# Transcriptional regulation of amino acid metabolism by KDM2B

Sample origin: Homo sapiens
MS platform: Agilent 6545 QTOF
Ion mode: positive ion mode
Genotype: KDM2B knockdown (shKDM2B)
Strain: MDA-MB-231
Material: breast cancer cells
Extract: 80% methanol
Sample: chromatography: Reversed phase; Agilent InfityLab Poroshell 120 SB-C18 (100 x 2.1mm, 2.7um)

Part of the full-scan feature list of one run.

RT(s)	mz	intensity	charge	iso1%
85	594.9925	1.2e6	1	15
85	299.0841	8.9e5	1	13
85	560.0789	7.3e5	1	16
85	855.0641	7.3e5	-	-
85	877.0475	7.1e5	-	-
85	629.9371	6.9e5	1	14
85	516.0108	6.7e5	-	-
85	569.9767	6.5e5	-	-
85	242.0765	6.0e5	-	-
85	498.0003	5.9e5	-	-
85	958.9904	5.8e5	-	-
85	343.2334	5.3e5	-	-
85	314.0841	5.2e5	-	-
85	210.0423	5.2e5	-	-
85	473.1194	5.0e5	1	16
85	547.9956	5.0e5	-	-
85	333.1757	5.0e5	-	-
85	139.0863	4.7e5	-	-
85	176.0373	4.5e5	-	-
85	899.0264	4.2e5	-	-
85	582.0603	4.2e5	-	-
85	368.0217	4.1e5	-	-
85	264.1368	4.1e5	-	-
85	363.1865	3.8e5	-	-
85	232.0244	3.8e5	-	-
85	286.1039	3.7e5	-	-
85	274.1864	3.7e5	-	-
85	980.9725	3.4e5	1	29
85	320.1079	3.3e5	-	-
85	502.0299	2.7e5	-	-
85	689.2103	2.7e5	-	-
85	216.6311	2.2e5	-	-
85	715.4967	2.0e5	-	-
85	602.9975	1.9e5	-	-
85	431.0714	1.7e5	-	-
85	576.9214	1.7e5	-	-
85	301.0512	1.7e5	-	-
85	531.9587	1.7e5	-	-
85	442.1548	1.7e5	-	-
85	540.9637	1.7e5	-	-
85	495.1013	1.7e5	-	-
85	1057.0982	1.7e5	-	-
85	525.9605	1.7e5	-	-
85	215.0453	1.5e6	-	-
85	173.0916	1.1e6	-	-
85	571.9517	1.1e6	-	-
85	526.9532	6.8e5	1	33
85	566.9970	6.5e5	-	-
85	228.0975	6.2e5	-	-
85	216.0297	6.2e5	-	-
85	231.0969	5.9e5	-	-
85	259.0919	5.9e5	-	-
85	222.9970	5.0e5	-	-
85	257.0739	4.1e5	-	-
85	651.9194	3.9e5	-	-
85	378.1131	3.9e5	-	-
85	232.1285	3.2e5	-	-
85	110.0601	3.1e5	-	-
85	111.0441	2.2e5	-	-
85	217.1178	2.2e5	-	-
85	306.1289	2.0e5	-	-
85	479.9980	1.9e5	-	-
86	245.1128	1.2e6	-	-
86	280.1380	1.1e6	1	12
86	665.9823	1.0e6	-	-
86	487.9954	1.0e6	-	-
86	293.1696	5.9e5	-	-
86	687.9638	5.4e5	-	-
86	433.3301	4.7e5	-	-
86	628.0037	4.5e5	-	-
86	372.5444	4.4e5	-	-
86	250.0853	4.1e5	-	-
86	606.0219	3.4e5	-	-
86	199.0321	2.9e5	-	-
86	766.0632	2.9e5	-	-
86	509.9759	2.7e5	-	-
86	484.1156	2.5e5	-	-
86	200.1386	2.1e5	-	-
87	565.9647	1.2e6	-	-
87	484.2749	9.9e5	1	28
87	744.0799	4.9e5	1	28
87	194.9662	4.9e5	-	-
87	227.0994	4.0e5	-	-
87	172.9843	3.9e5	-	-
87	593.9615	3.7e5	-	-
87	582.9921	3.1e5	-	-
87	709.9469	2.4e5	-	-
87	224.1275	2.1e5	-	-
87	681.9758	1.8e5	-	-
88	200.9744	1.5e6	-	-
88	112.0506	9.1e5	-	-
88	104.1071	9.0e5	-	-
88	369.0064	8.1e5	1	15
88	298.9505	6.9e5	-	-
88	467.1359	3.4e5	1	18
88	310.0515	3.4e5	-	-
88	152.0548	3.3e5	-	-
88	356.9769	3.3e5	-	-
88	276.9688	3.2e5	-	-
88	236.9508	2.8e5	-	-
